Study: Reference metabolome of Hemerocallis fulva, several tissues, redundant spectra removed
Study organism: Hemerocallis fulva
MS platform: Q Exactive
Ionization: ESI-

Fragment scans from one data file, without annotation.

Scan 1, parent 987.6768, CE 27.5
strong (>30%): 213.1490 277.2170
medium (5-30%): 183.1382 195.1384 253.0924 278.2204

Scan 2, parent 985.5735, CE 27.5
strong (>30%): 277.2171 327.2175 397.1349
medium (5-30%): 71.0125 85.0282 89.0232 101.0232 171.1018 183.1382 415.1455

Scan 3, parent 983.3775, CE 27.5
strong (>30%): 828.2827 860.3090
medium (5-30%): 71.0125 101.0231 134.0602 293.0927 295.1087 307.1090 829.2856 951.3522

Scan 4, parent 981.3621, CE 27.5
strong (>30%): 257.1292 301.1191 679.2349
medium (5-30%): 122.0600 136.0758 190.0502 214.1231 229.0977 241.0979 242.1056

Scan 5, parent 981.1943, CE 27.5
strong (>30%): 255.0296 284.0325 489.1037
medium (5-30%): 227.0345 271.0247 285.0397 300.0274 301.0351 447.0928 490.1082

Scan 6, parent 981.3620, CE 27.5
strong (>30%): 257.1292 301.1191 679.2352
medium (5-30%): 122.0601 136.0758 190.0502 214.1231 241.0979 242.1056 680.2387

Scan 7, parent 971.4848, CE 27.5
strong (>30%): 71.0125 89.0232 101.0232 113.0233 381.2278 399.2386 441.2491
medium (5-30%): 73.0282 85.0283 161.0448

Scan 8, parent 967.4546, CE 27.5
strong (>30%): 71.0125 397.2228 439.2335
medium (5-30%): 73.0282 85.0282 101.0232 113.0233 161.0446 379.2122 440.2374

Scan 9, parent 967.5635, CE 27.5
strong (>30%): 277.2171 291.1964 397.1348 415.1456
medium (5-30%): 71.0125 89.0231 101.0232 113.0233 165.1277 235.0819

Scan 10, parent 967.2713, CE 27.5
strong (>30%): 271.0247 300.0272 505.0987
medium (5-30%): 243.0291 255.0296 301.0346 506.1019
weak (<5%): 151.0023

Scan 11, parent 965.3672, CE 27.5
strong (>30%): 933.3410
medium (5-30%): 71.0125 89.0232 101.0232 134.0601 213.1026 239.1189 285.1243 934.3430 965.3657

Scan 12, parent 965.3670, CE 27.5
strong (>30%): 933.3409
medium (5-30%): 71.0125 89.0231 101.0232 134.0601 213.1028 239.1184 285.1244 934.3442 965.3658

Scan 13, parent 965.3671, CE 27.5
strong (>30%): 134.0602 293.0931 725.2827 801.2985 833.3259
medium (5-30%): 71.0126 89.0232 305.0929 620.2240 664.2158

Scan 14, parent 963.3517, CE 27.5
strong (>30%): 71.0125 134.0601 160.0394 190.0503 229.0978 241.0977 283.1086 931.3243 963.3506
medium (5-30%): 101.0232

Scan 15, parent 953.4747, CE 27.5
strong (>30%): 71.0125 85.0282 101.0232 113.0233 823.4845 865.4949
medium (5-30%): 73.0281 83.0125 763.4644 805.4739

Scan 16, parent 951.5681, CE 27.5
strong (>30%): 277.2172 293.2122 397.1349
medium (5-30%): 71.0125 89.0232 101.0232 113.0232 235.1701 275.2014 415.1456

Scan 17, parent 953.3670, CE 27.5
strong (>30%): 134.0601 666.2302 698.2561 953.3651
medium (5-30%): 71.0125 89.0232 101.0233 771.2876 803.3125 830.2967

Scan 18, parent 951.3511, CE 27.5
strong (>30%): 257.1292 301.1192 433.1613
medium (5-30%): 136.0758 149.0446 214.1231 241.0979 242.1055 517.1828 951.3502

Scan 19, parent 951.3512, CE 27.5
strong (>30%): 257.1292 301.1191 433.1611
medium (5-30%): 136.0757 149.0445 214.1231 241.0978 242.1057 517.1827 819.3094

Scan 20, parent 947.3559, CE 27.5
strong (>30%): 71.0125 134.0601 915.3307 947.3563
medium (5-30%): 96.9587 101.0232 213.1031 267.1132 340.1451 384.1342

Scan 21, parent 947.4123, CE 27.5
strong (>30%): 71.0125 73.0282 89.0231 101.0232 113.0233 189.1277 387.2023 429.2129
medium (5-30%): 85.0283 161.0445

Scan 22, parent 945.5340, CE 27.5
strong (>30%): 78.9577 152.9948 431.2199
medium (5-30%): 96.9684

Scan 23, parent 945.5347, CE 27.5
strong (>30%): 78.9577 152.9948 431.2199
medium (5-30%): 96.9684

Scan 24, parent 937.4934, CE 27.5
strong (>30%): 211.1334 277.2167 397.1340 937.4948
medium (5-30%): 71.0125 101.0232 379.1243 591.2658 609.2792 869.4860

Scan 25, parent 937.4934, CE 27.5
strong (>30%): 211.1332 277.2169 397.1350 937.4923
medium (5-30%): 71.0126 379.1239 415.1457 591.2623 675.3588 869.4885

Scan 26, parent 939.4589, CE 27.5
strong (>30%): 71.0125 101.0232 809.4678 851.4803
medium (5-30%): 73.0282 85.0282 113.0230 209.0811 749.4460 791.4585

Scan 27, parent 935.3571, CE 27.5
strong (>30%): 771.2880 803.3143
medium (5-30%): 71.0125 134.0601 213.1026 239.1185 285.1246 400.1667 772.2899 935.3564

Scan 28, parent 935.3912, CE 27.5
strong (>30%): 361.1653
medium (5-30%): 121.0284 147.0441 161.0598 162.0678 165.0548 298.1207 313.1443 343.1548 362.1685

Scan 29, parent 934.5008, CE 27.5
strong (>30%): 213.1488 214.1524 277.2175 278.2213
medium (5-30%): 71.0125 183.1386 215.1547 397.1331 398.1371 399.1380

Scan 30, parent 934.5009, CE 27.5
strong (>30%): 213.1489 214.1523 277.2177 278.2199
medium (5-30%): 71.0125 89.0233 215.1552 397.1344 398.1371 399.1407

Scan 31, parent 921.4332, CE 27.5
strong (>30%): 71.0125 73.0282 89.0232 101.0232 113.0233 373.1867 503.2500
medium (5-30%): 83.0125 85.0282 161.0446

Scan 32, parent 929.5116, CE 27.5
strong (>30%): 211.1333 277.2171 397.1351
medium (5-30%): 71.0125 89.0232 101.0232 183.1379 379.1246 415.1434 591.2665

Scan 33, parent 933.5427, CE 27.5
strong (>30%): 213.1490 279.2329 397.1343
medium (5-30%): 71.0126 89.0232 101.0232 113.0234 183.1381 195.1384 415.1464

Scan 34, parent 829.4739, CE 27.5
strong (>30%): 315.1599
medium (5-30%): 133.0286 161.0234 316.1631

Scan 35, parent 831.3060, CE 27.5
strong (>30%): 59.0125 149.0598 166.0262 181.0498 195.0656 209.0813 387.1447 413.1452 447.1665 477.1765

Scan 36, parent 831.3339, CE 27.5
strong (>30%): 59.0125 539.2856
medium (5-30%): 71.0125 73.0281 101.0232 166.0263 181.0498 417.1554 540.2890 627.2452

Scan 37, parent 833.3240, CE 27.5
strong (>30%): 59.0125 71.0125 134.0602 293.0932 305.0929 664.2145 679.2362 725.2828 801.2990 833.3250

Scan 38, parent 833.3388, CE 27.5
strong (>30%): 59.0125 149.0598 209.0813
medium (5-30%): 210.0846

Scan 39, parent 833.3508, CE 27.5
strong (>30%): 59.0125 156.9902 397.1343 453.0931 713.3066
medium (5-30%): 71.0125 75.0073 96.9589 277.2170 407.1741

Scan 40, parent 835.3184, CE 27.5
strong (>30%): 59.0125 121.0285 165.0548 209.0813 225.0764
medium (5-30%): 149.0598 166.0262 181.0498 625.2297 643.2393

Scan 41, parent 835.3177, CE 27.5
strong (>30%): 59.0125 121.0284 149.0598 165.0548 209.0812 225.0762
medium (5-30%): 135.0442 161.0597 207.0654 239.0923

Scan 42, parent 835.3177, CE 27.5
strong (>30%): 59.0125 121.0284 149.0598 165.0548 209.0812 225.0762
medium (5-30%): 135.0442 161.0597 207.0654 239.0923

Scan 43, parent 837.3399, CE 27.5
strong (>30%): 59.0125 331.1765 391.1963
medium (5-30%): 71.0125 89.0230 101.0232 113.0232 187.1329 191.0552 349.1862

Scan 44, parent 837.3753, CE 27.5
strong (>30%): 545.3328
medium (5-30%): 59.0125 71.0125 101.0232 325.2746 341.2694 503.3227 546.3361
weak (<5%): 323.2592 485.3116

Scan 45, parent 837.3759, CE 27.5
strong (>30%): 59.0125 71.0125 113.0232 647.3647
medium (5-30%): 73.0282 85.0282 89.0231 101.0232 629.3541 707.3856

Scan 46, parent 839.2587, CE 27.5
strong (>30%): 96.9589
weak (<5%): 78.9577

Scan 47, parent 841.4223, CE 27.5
strong (>30%): 59.0125 71.0125 101.0232 209.0812 431.3167 797.4337
medium (5-30%): 85.0282 96.9589 113.0232 798.4340

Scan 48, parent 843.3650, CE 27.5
strong (>30%): 59.0125
medium (5-30%): 71.0125 73.0282 101.0232 113.0232 161.0446
weak (<5%): 83.0127 85.0282 89.0232

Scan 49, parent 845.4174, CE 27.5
strong (>30%): 785.3958
medium (5-30%): 59.0125 71.0125 87.0074 89.0231 101.0233 171.1016 387.2538 405.2635 786.3995

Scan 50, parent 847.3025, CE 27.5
strong (>30%): 165.0184 166.0263 180.0420 181.0498 195.0656 225.0764 417.1552 595.2183
medium (5-30%): 137.0234 179.0341

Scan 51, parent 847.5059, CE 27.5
strong (>30%): 213.1490 253.2170 397.1349
medium (5-30%): 59.0125 71.0125 89.0231 101.0232 183.1384 195.1383 415.1452

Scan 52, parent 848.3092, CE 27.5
strong (>30%): 71.0125 283.1086 816.2824 848.3080
medium (5-30%): 59.0125 101.0234 134.0600 191.0547 239.1186 817.2853

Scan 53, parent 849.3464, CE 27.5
strong (>30%): 96.0443 144.0292 259.0934 493.2626 513.2278 515.2441 545.2539 546.2546 602.2758 773.3311

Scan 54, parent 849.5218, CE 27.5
strong (>30%): 213.1490 255.2326 397.1348
medium (5-30%): 59.0125 71.0125 89.0231 101.0232 183.1382 195.1383 415.1459

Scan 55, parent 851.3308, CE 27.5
strong (>30%): 361.1654
medium (5-30%): 59.0125 121.0283 161.0598 165.0549 298.1207 313.1445 362.1692
weak (<5%): 147.0441 162.0675

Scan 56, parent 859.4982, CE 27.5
strong (>30%): 199.1336 235.0824 253.0920 277.2168 279.2326 327.2168 859.4901
medium (5-30%): 71.0125 101.0231 397.1344

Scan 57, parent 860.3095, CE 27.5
strong (>30%): 828.2830
medium (5-30%): 71.0125 101.0232 113.0231 134.0602 293.0933 295.1080 307.1094 829.2848 860.3075

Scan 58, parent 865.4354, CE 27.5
strong (>30%): 171.1018 277.2171 397.1342 865.4341
medium (5-30%): 71.0125 78.9580 101.0235 152.9948 209.1177 379.1243

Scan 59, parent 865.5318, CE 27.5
strong (>30%): 277.2172 309.2071
medium (5-30%): 97.0282 171.1019 235.0817 253.0933 278.2198 291.1968
weak (<5%): 183.1377 310.2094

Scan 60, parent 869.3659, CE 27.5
strong (>30%): 577.3222
medium (5-30%): 71.0125 101.0231 355.2488 373.2591 517.3016 535.3123 559.3117 578.3256
weak (<5%): 215.1282

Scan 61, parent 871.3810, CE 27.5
strong (>30%): 579.3380
medium (5-30%): 71.0125 101.0233 125.0234 375.2748 519.3171 537.3276 561.3257 580.3407
weak (<5%): 357.2645

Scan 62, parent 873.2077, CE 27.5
strong (>30%): 271.0246 299.0195 300.0267 301.0350 669.1455 873.2066
medium (5-30%): 151.0027 315.0504 505.0972 668.1381

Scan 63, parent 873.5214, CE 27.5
strong (>30%): 213.1490 279.2328
medium (5-30%): 71.0125 89.0232 101.0232 113.0233 183.1383 195.1383 397.1346 415.1455

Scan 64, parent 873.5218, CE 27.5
strong (>30%): 213.1490 279.2328 397.1348
medium (5-30%): 71.0125 89.0231 101.0232 113.0234 183.1382 195.1385 415.1452

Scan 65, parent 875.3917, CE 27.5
strong (>30%): 71.0125 73.0282 85.0282 101.0232 113.0232 161.0445 353.1966 371.2072 413.2178
medium (5-30%): 89.0231

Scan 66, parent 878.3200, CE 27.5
strong (>30%): 71.0125 101.0232 134.0601 281.0929 293.0933 770.2776 814.2670 846.2930
medium (5-30%): 89.0232 878.3203

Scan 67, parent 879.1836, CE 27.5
strong (>30%): 191.0342
weak (<5%): 192.0376

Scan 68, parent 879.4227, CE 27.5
strong (>30%): 71.0125 73.0281 83.0126 101.0232 113.0234 161.0447 333.1914 375.2017
medium (5-30%): 85.0283 89.0230

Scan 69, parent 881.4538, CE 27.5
strong (>30%): 174.0162 211.1332 277.2171
medium (5-30%): 71.0125 142.9977 175.0238 201.1124 209.1177 255.2327 397.1360

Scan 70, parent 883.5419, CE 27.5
strong (>30%): 277.2171 327.2173
medium (5-30%): 71.0126 171.1020 207.1019 211.1330 225.1126 235.0826 253.0925 309.2073

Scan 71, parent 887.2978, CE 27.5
strong (>30%): 71.0125 89.0232 175.0029 190.0263 205.0500 367.1031 887.2973
medium (5-30%): 149.0235 223.0604 309.1129

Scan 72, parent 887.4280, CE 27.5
strong (>30%): 71.0125 85.0282 101.0231 113.0232 161.0446 399.2387 441.2487
medium (5-30%): 73.0282 89.0233 315.1794

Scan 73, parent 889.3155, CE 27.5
strong (>30%): 813.2982
medium (5-30%): 71.0125 73.0281 101.0232 134.0602 213.1025 285.1243 435.1451 814.3025 845.3207

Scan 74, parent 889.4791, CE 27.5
strong (>30%): 171.1017 277.2171 889.4794
medium (5-30%): 71.0126 89.0231 101.0231 113.0232 169.1225 278.2205 397.1339

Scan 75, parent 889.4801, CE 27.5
strong (>30%): 171.1017 277.2170 397.1348
medium (5-30%): 71.0125 89.0231 101.0232 113.0232 125.0234 379.1241 415.1454

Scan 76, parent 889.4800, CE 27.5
strong (>30%): 171.1017 277.2171 397.1348
medium (5-30%): 71.0125 89.0231 101.0232 113.0233 235.0816 379.1241 415.1456

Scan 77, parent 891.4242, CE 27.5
strong (>30%): 191.0342
medium (5-30%): 451.3290
weak (<5%): 192.0377

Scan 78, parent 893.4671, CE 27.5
strong (>30%): 199.1323 277.2150 397.1342
medium (5-30%): 71.0126 89.0228 101.0233 119.0340 134.0291 415.1458 893.4697

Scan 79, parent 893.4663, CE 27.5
strong (>30%): 199.1334 255.2325 483.2711
medium (5-30%): 78.9578 152.9947 256.2361 277.2174 397.1331 484.2766 849.1507

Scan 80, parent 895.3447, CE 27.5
strong (>30%): 71.0125 85.0282 89.0231 101.0232 113.0231 191.0553 687.3215 705.3337 723.3431 765.3541

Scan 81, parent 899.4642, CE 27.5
strong (>30%): 197.1176 277.2171 899.4644
medium (5-30%): 71.0125 87.0074 101.0230 115.0026 175.0239 211.1334 241.1440

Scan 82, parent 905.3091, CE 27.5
strong (>30%): 257.1293 301.1192
medium (5-30%): 122.0602 136.0758 190.0500 214.1232 241.0982 242.1056 302.1216 559.1929

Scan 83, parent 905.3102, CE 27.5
strong (>30%): 257.1292 301.1191
medium (5-30%): 122.0602 136.0759 214.1234 241.0970 242.1053 302.1224 559.1929
weak (<5%): 258.1328

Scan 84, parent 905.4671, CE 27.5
strong (>30%): 211.1335 277.2172 397.1343 905.4631
medium (5-30%): 71.0125 89.0234 101.0231 379.1235 591.2668 609.2784

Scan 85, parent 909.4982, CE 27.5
strong (>30%): 213.1490 279.2325 397.1335 909.4949
medium (5-30%): 71.0126 89.0232 101.0232 183.1380 415.1467 611.2856

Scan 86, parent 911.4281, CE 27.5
strong (>30%): 415.3214 823.4480
medium (5-30%): 71.0125 85.0282 101.0232 113.0232 559.3627 577.3742 781.4380 824.4535

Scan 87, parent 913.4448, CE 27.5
strong (>30%): 71.0125 85.0282 101.0232 113.0233 783.4538 825.4637
medium (5-30%): 73.0282 83.0125 723.4342 765.4464

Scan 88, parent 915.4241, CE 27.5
strong (>30%): 271.0246 300.0273 463.0879
medium (5-30%): 191.0340 243.0296 301.0343 464.0910
weak (<5%): 255.0295

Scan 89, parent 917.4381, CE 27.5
strong (>30%): 71.0125 73.0282 83.0126 101.0232 113.0233 161.0446
medium (5-30%): 89.0231 143.0340 149.0445 221.0660

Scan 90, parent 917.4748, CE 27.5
strong (>30%): 169.1225 277.2170 379.1244 397.1350
medium (5-30%): 71.0125 89.0232 101.0232 125.0233 171.1016 871.4658

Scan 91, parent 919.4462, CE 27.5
strong (>30%): 175.0238 225.1122 277.2161 623.2572 883.4685 919.4460
medium (5-30%): 207.1019 255.2320 484.2718 605.2445

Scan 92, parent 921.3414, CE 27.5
strong (>30%): 134.0602 708.2404 813.2983 845.3248
medium (5-30%): 71.0125 73.0282 101.0233 285.1244 293.0939 846.3284
